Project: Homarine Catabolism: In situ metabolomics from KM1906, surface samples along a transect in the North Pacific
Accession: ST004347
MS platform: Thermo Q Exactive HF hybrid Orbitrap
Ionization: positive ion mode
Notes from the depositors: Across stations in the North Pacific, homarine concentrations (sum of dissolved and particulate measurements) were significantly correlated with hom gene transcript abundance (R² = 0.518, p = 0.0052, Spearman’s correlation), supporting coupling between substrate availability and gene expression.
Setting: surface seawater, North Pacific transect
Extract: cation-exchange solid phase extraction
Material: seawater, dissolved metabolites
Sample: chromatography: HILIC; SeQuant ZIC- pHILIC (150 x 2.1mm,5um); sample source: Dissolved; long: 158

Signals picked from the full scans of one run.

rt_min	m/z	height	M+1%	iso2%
13.98	227.422	1.8e4	-	-
13.98	344.892	1.8e4	-	-
13.99	144.081	1.8e4	-	-
13.99	136.076	1.7e4	-	-
13.99	169.086	1.6e4	-	-
14.01	85.051	3.3e4	-	-
14.01	276.920	1.7e4	-	-
14.01	156.077	1.6e4	-	-
14.01	172.097	1.6e4	-	-
14.02	107.061	1.6e4	-	-
14.04	136.112	1.9e4	-	-
14.04	130.065	1.8e4	-	-
14.04	120.072	1.7e4	-	-
14.06	77.039	3.5e4	-	-
14.06	392.960	3.4e4	-	-
14.06	398.913	3.1e4	-	-
14.07	395.919	4.6e4	-	-
14.07	504.861	1.9e4	-	-
14.07	211.169	1.8e4	-	-
14.09	164.930	4.1e4	-	-
14.10	142.948	5.5e4	-	-
14.10	227.418	1.9e4	-	-
14.10	202.180	1.6e4	-	-
14.12	114.066	2.1e4	-	-
14.12	272.142	1.8e4	-	-
14.12	188.128	1.6e4	-	-
14.13	578.867	2.5e4	-	-
14.13	124.041	1.7e4	-	-
14.13	522.872	1.7e4	-	-
14.13	232.984	1.7e4	-	-
14.13	360.180	1.5e4	-	-
14.15	393.957	2.1e4	-	-
14.15	518.901	1.7e4	-	-
14.17	134.966	5.9e4	-	-
14.17	156.948	4.9e4	-	-
14.17	212.164	2.3e4	-	-
14.17	140.143	1.6e4	-	-
14.17	416.861	1.5e4	-	-
14.20	295.972	1.8e4	-	-
14.21	77.039	3.1e4	-	-
14.21	338.885	2.0e4	-	-
14.21	184.949	1.8e4	-	-
14.21	223.945	1.6e4	-	-
14.23	204.913	5.5e4	-	-
14.23	520.837	1.7e4	-	-
14.23	276.897	1.6e4	-	-
14.23	497.857	1.5e4	-	-
14.24	180.894	3.0e4	-	-
14.24	576.832	2.4e4	-	-
14.24	166.916	2.0e4	-	-
14.24	618.803	1.9e4	-	-
14.26	498.854	5.2e4	38	-
14.26	420.877	4.9e4	-	-
14.26	239.922	4.0e4	-	-
14.26	205.947	2.5e4	-	-
14.26	442.859	2.2e4	-	-
14.26	540.826	1.8e4	-	-
14.26	195.121	1.8e4	-	-
14.26	354.026	1.7e4	-	-
14.28	240.956	5.0e4	-	-
14.28	373.950	4.3e4	-	-
14.28	300.928	3.5e4	-	-
14.28	520.355	3.0e4	-	-
14.28	342.900	2.7e4	-	-
14.28	493.899	2.0e4	-	-
14.28	613.848	1.5e4	-	-
14.29	284.870	6.9e4	-	-
14.29	244.023	3.0e4	-	-
14.29	306.851	1.7e4	-	-
14.31	77.039	3.2e4	-	-
14.31	198.943	2.3e4	-	-
14.31	404.819	1.8e4	-	-
14.32	338.924	4.3e4	-	-
14.32	158.912	2.9e4	-	-
14.32	402.867	2.0e4	-	-
14.32	93.045	1.9e4	-	-
14.32	202.997	1.8e4	-	-
14.34	240.906	7.5e4	-	-
14.34	377.881	5.9e4	-	-
14.34	340.865	5.5e4	-	-
14.34	333.968	3.2e4	-	-
14.34	502.786	2.8e4	-	-
14.34	319.879	2.2e4	-	-
14.34	455.859	2.1e4	-	-
14.34	401.869	2.1e4	-	-
14.34	612.825	2.0e4	-	-
14.34	179.063	1.6e4	-	-
14.35	297.897	3.2e4	-	-
14.37	497.831	2.4e4	-	-
14.38	198.934	1.5e4	-	-
14.42	407.936	2.2e4	-	-
14.42	97.016	1.9e4	-	-
14.43	363.015	6.0e4	-	-
14.43	712.952	4.9e4	-	-
14.43	325.999	1.7e4	-	-
14.43	159.065	1.6e4	-	-
14.43	202.180	1.6e4	-	-
14.43	369.966	1.6e4	-	-
14.45	487.920	6.3e4	-	-
14.45	593.003	6.1e4	-	-
14.45	366.909	3.7e4	-	-
14.45	722.863	3.1e4	-	-
14.45	486.858	3.0e4	-	-
14.45	330.954	2.1e4	-	-
14.45	135.023	2.0e4	-	-
14.45	675.936	1.9e4	-	-
14.45	227.410	1.8e4	-	-
14.45	680.891	1.8e4	-	-
14.45	192.138	1.6e4	-	-
14.45	156.990	1.6e4	-	-
14.45	380.884	1.6e4	-	-
14.46	235.950	6.7e4	-	-
14.46	223.977	6.1e4	-	-
14.46	602.914	6.1e4	-	-
14.46	179.009	5.4e4	-	-
14.46	717.907	5.2e4	-	-
14.46	481.903	3.2e4	-	-
14.46	375.929	2.2e4	-	-
14.46	183.101	2.2e4	-	-
14.46	596.897	2.0e4	-	-
14.46	484.961	1.8e4	-	-
14.46	213.281	1.5e4	-	-
14.48	597.958	8.2e4	-	-
14.48	478.009	5.6e4	-	-
14.48	292.942	5.0e4	-	-
14.48	412.891	4.2e4	-	-
14.48	707.997	3.8e4	-	-
14.48	176.961	2.9e4	-	-
14.48	254.972	2.9e4	-	-
14.48	601.852	2.9e4	-	-
14.48	261.942	2.7e4	-	-
14.48	450.903	2.7e4	-	-
14.48	716.846	2.7e4	-	-
14.48	250.017	2.5e4	-	-
14.48	599.954	2.1e4	-	-
14.48	161.059	2.0e4	-	-
14.48	827.945	2.0e4	-	-
14.48	604.910	1.9e4	-	-
14.48	594.999	1.8e4	-	-
14.48	195.088	1.7e4	-	-
14.48	719.905	1.7e4	-	-
14.48	249.184	1.7e4	-	-
14.48	211.005	1.6e4	-	-
14.48	153.127	1.6e4	-	-
14.48	243.991	1.5e4	-	-
14.49	372.926	8.9e4	-	-
14.49	230.995	6.8e4	-	-
14.49	251.991	6.1e4	-	-
14.49	607.869	4.0e4	-	-
14.49	606.808	1.8e4	-	-
14.49	371.864	1.7e4	-	-
14.49	229.199	1.6e4	-	-
14.49	120.957	1.6e4	-	-
14.51	335.909	2.2e4	-	-
14.51	281.008	1.8e4	-	-
14.51	241.003	1.8e4	-	-
14.51	139.979	1.7e4	-	-
14.51	295.917	1.7e4	-	-
14.51	101.035	1.6e4	-	-
14.52	260.001	9.3e4	-	-
14.52	166.014	5.6e4	-	-
14.52	492.875	3.9e4	-	-
14.52	405.913	2.9e4	-	-
14.52	151.096	2.1e4	-	-
14.52	144.081	1.8e4	-	-
14.52	491.814	1.8e4	-	-
14.54	285.963	6.7e4	-	-
14.54	278.861	4.9e4	-	-
14.54	445.948	2.7e4	-	-
14.54	202.143	1.7e4	-	-
14.54	215.960	1.6e4	-	-
14.54	236.985	1.6e4	-	-
14.54	107.061	1.5e4	-	-
14.56	417.846	2.9e4	-	-
14.56	460.814	2.4e4	-	-
14.56	259.928	2.2e4	-	-
14.56	315.300	1.7e4	-	-
14.56	451.927	1.7e4	-	-
14.56	322.946	1.6e4	-	-
14.56	340.348	1.5e4	-	-
14.57	303.914	2.4e4	-	-
14.57	404.819	2.2e4	-	-
14.57	216.159	1.5e4	-	-
14.59	218.974	6.1e4	-	-
14.59	264.884	3.9e4	-	-
14.59	319.879	2.2e4	-	-
14.59	419.880	1.7e4	-	-
14.59	613.848	1.6e4	-	-
14.59	97.084	1.5e4	-	-
14.60	239.922	4.6e4	-	-
14.60	144.934	3.7e4	-	-
14.60	342.900	3.1e4	-	-
14.60	224.979	2.7e4	-	-
14.60	166.916	2.3e4	-	-
14.60	618.804	2.0e4	-	-
14.62	204.913	7.2e4	-	-
14.62	240.956	6.5e4	-	-
14.62	284.870	6.1e4	-	-
14.62	378.905	4.6e4	-	-
14.62	354.051	2.3e4	-	-
